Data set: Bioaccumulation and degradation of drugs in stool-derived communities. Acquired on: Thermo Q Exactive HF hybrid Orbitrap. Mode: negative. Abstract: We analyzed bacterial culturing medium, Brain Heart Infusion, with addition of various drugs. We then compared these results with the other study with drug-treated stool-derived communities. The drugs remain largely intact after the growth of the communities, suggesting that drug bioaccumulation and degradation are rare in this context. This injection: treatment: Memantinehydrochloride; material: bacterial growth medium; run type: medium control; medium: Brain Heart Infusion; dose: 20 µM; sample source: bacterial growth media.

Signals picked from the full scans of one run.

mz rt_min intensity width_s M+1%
262.086 2.67 9.9e5 2 -
330.077 2.67 9.1e5 3 -
265.094 2.67 8.4e5 2 -
383.167 2.67 7.0e5 2 -
329.183 2.67 7.0e5 3 -
458.188 2.67 6.6e5 2 -
347.166 2.67 6.0e5 6 -
431.215 2.67 5.9e5 2 -
424.032 2.67 5.6e5 2 -
454.205 2.67 4.7e5 2 -
314.100 2.67 4.4e5 3 -
357.251 2.67 4.4e5 3 -
284.045 2.67 4.1e5 3 -
529.263 2.67 3.7e5 2 -
89.780 2.67 3.4e5 2 -
89.781 2.67 3.1e5 2 -
443.215 2.67 2.7e5 6 -
219.051 2.67 2.7e5 3 -
117.074 2.67 2.4e5 8 -
272.089 2.67 2.4e5 3 -
245.047 2.67 2.2e5 2 -
225.007 2.67 1.9e5 6 -
269.052 2.67 1.9e5 3 -
456.246 2.67 1.9e5 3 -
261.088 2.67 1.8e5 3 -
472.242 2.67 1.7e5 7 -
279.099 2.67 1.3e6 3 -
230.067 2.67 1.3e6 2 -
525.232 2.67 1.3e6 2 -
424.194 2.67 1.2e6 3 22
504.148 2.67 1.2e6 2 -
470.152 2.67 1.1e6 2 -
196.072 2.67 8.7e5 2 -
410.131 2.67 8.6e5 2 -
522.232 2.67 7.3e5 1 -
187.941 2.67 6.7e5 7 -
399.189 2.67 6.5e5 3 -
498.231 2.67 6.2e5 2 -
155.046 2.67 6.0e5 2 -
446.142 2.67 6.0e5 2 -
284.136 2.67 5.9e5 3 -
338.136 2.67 4.5e5 3 -
375.189 2.67 4.4e5 5 -
440.081 2.67 4.4e5 2 -
131.045 2.67 3.9e5 3 -
283.153 2.67 3.8e5 2 -
410.178 2.67 3.8e5 2 -
245.078 2.67 3.4e5 5 -
275.089 2.67 2.5e5 7 -
473.226 2.67 2.5e5 6 -
246.111 2.67 2.3e5 5 -
243.018 2.67 2.3e5 3 -
357.142 2.67 2.2e5 3 -
313.115 2.67 2.1e5 3 -
470.226 2.67 2.0e5 3 -
496.215 2.67 1.7e5 3 -
312.119 2.67 1.6e5 5 -
343.126 2.67 1.4e5 5 -
94.994 2.67 1.4e5 4 -
560.240 2.68 8.8e5 2 -
371.267 2.68 5.9e5 4 -
130.050 2.68 4.9e5 4 -
484.215 2.68 4.2e5 2 -
298.070 2.68 3.6e5 2 -
146.045 2.68 3.6e5 3 -
573.268 2.68 3.2e5 4 -
385.173 2.68 2.8e5 3 -
128.071 2.68 2.7e5 9 -
306.113 2.68 2.7e5 3 -
335.110 2.68 2.2e5 2 -
486.258 2.68 2.0e5 3 -
392.118 2.68 1.8e5 4 -
263.071 2.69 1.1e6 2 -
191.055 2.69 8.7e5 3 -
544.262 2.69 8.6e5 2 -
358.125 2.69 5.4e5 5 -
205.035 2.69 5.1e5 8 -
495.257 2.69 4.5e5 3 -
289.141 2.69 4.2e5 3 -
633.291 2.69 3.8e5 1 -
744.341 2.69 3.3e5 2 -
269.137 2.69 3.0e5 3 -
574.273 2.69 2.6e5 3 -
234.062 2.69 2.6e5 4 -
457.159 2.69 2.5e5 2 -
389.205 2.69 2.2e5 6 -
61.032 2.69 1.7e5 3 -
526.216 2.69 1.3e6 2 -
421.183 2.69 1.2e6 3 -
435.189 2.69 1.1e6 3 26
315.168 2.69 1.1e6 6 -
134.894 2.69 1.6e5 5 -
484.242 2.70 1.5e6 2 20
226.039 2.70 1.2e6 4 -
87.008 2.70 1.1e6 11 -
267.099 2.70 8.6e5 4 25
292.140 2.70 3.8e5 6 -
201.099 2.70 3.7e5 2 -
61.987 2.70 3.2e5 5 -
396.054 2.70 3.1e5 2 -
216.051 2.70 2.8e5 4 -
458.226 2.70 2.8e5 4 -
204.051 2.70 1.9e5 4 -
309.109 2.71 1.4e6 2 -
170.990 2.71 1.2e6 3 -
72.008 2.71 9.0e5 2 -
298.114 2.71 8.6e5 3 -
68.995 2.71 8.3e5 10 -
753.380 2.71 7.7e5 3 46
171.077 2.71 7.3e5 2 -
259.091 2.71 7.2e5 2 -
379.173 2.71 6.1e5 6 -
476.153 2.71 5.9e5 5 -
186.038 2.71 5.0e5 3 -
317.136 2.71 4.3e5 3 -
191.003 2.71 4.3e5 3 -
119.047 2.71 3.9e5 2 -
206.067 2.71 3.1e5 2 -
61.279 2.71 3.0e5 2 -
313.152 2.71 2.8e5 2 -
61.278 2.71 2.6e5 2 -
258.979 2.71 1.9e5 2 -
300.084 2.71 1.7e5 2 -
92.006 2.71 1.6e5 10 -
260.114 2.71 1.5e5 2 -
94.980 2.72 1.4e6 2 -
628.311 2.72 1.2e6 3 29
256.130 2.72 1.2e6 2 -
331.162 2.72 6.3e5 6 -
182.057 2.72 6.2e5 2 -
140.966 2.72 4.0e5 2 -
663.301 2.72 3.9e5 2 -
459.210 2.72 2.9e5 4 -
266.078 2.72 2.9e5 2 -
294.110 2.72 2.8e5 2 -
380.147 2.72 2.6e5 6 -
185.006 2.72 2.6e5 2 -
372.105 2.72 2.5e5 4 -
115.087 2.72 2.5e5 2 -
382.162 2.72 2.2e5 2 -
117.691 2.72 1.7e5 3 -
290.079 2.72 1.6e5 2 -
613.267 2.72 1.5e6 3 24
369.043 2.72 1.3e6 2 -
295.094 2.72 1.1e6 3 13
366.131 2.72 3.0e5 3 -
334.108 2.72 1.9e5 4 -
383.167 2.72 1.8e5 2 -
408.141 2.72 1.7e5 3 -
333.094 2.72 1.5e5 4 -
258.110 2.72 1.5e5 2 -
415.147 2.72 1.5e5 4 -
489.203 2.73 1.1e6 2 20
811.422 2.73 9.3e5 2 48
163.024 2.73 7.5e5 2 -
385.137 2.73 6.4e5 3 -
607.214 2.73 4.8e5 2 -
569.295 2.73 4.7e5 2 -
263.107 2.73 3.5e5 2 -
514.252 2.73 3.5e5 3 -
660.312 2.73 3.3e5 3 -
335.146 2.73 2.6e5 3 -
357.178 2.73 2.0e5 3 -
303.029 2.73 1.9e5 2 -
422.178 2.74 7.4e5 2 -
456.210 2.74 3.6e5 4 -
336.121 2.74 3.5e5 3 -
375.161 2.74 3.0e5 5 -
866.392 2.74 3.0e5 3 59
330.095 2.74 2.9e5 2 -
188.056 2.74 2.9e5 3 -
321.049 2.74 2.8e5 2 -
470.190 2.74 2.5e5 3 -
165.074 2.74 2.3e5 10 -
448.242 2.74 1.8e5 2 -
404.168 2.74 1.5e5 2 -
273.073 2.74 1.4e5 3 -
557.221 2.74 1.3e5 3 -
543.279 2.74 1.1e6 3 30
371.121 2.74 4.5e5 3 -
410.106 2.74 2.2e5 3 -
383.059 2.74 1.7e5 2 -
167.044 2.74 1.5e5 2 -
323.121 2.74 1.5e5 2 -
391.236 2.74 1.3e5 2 -
413.070 2.75 1.3e6 2 15
308.126 2.75 1.0e6 2 13
317.098 2.75 7.0e5 3 -
374.119 2.75 4.0e5 2 -
417.199 2.75 3.9e5 11 -
160.061 2.75 3.8e5 3 -
359.194 2.75 3.7e5 2 -
241.131 2.75 3.5e5 2 -
197.012 2.75 3.4e5 1 -
541.263 2.75 3.3e5 2 -
216.099 2.75 3.3e5 4 -
478.191 2.75 3.1e5 2 -
566.751 2.75 3.0e5 2 -
361.173 2.75 2.9e5 3 -
351.141 2.75 2.7e5 3 -
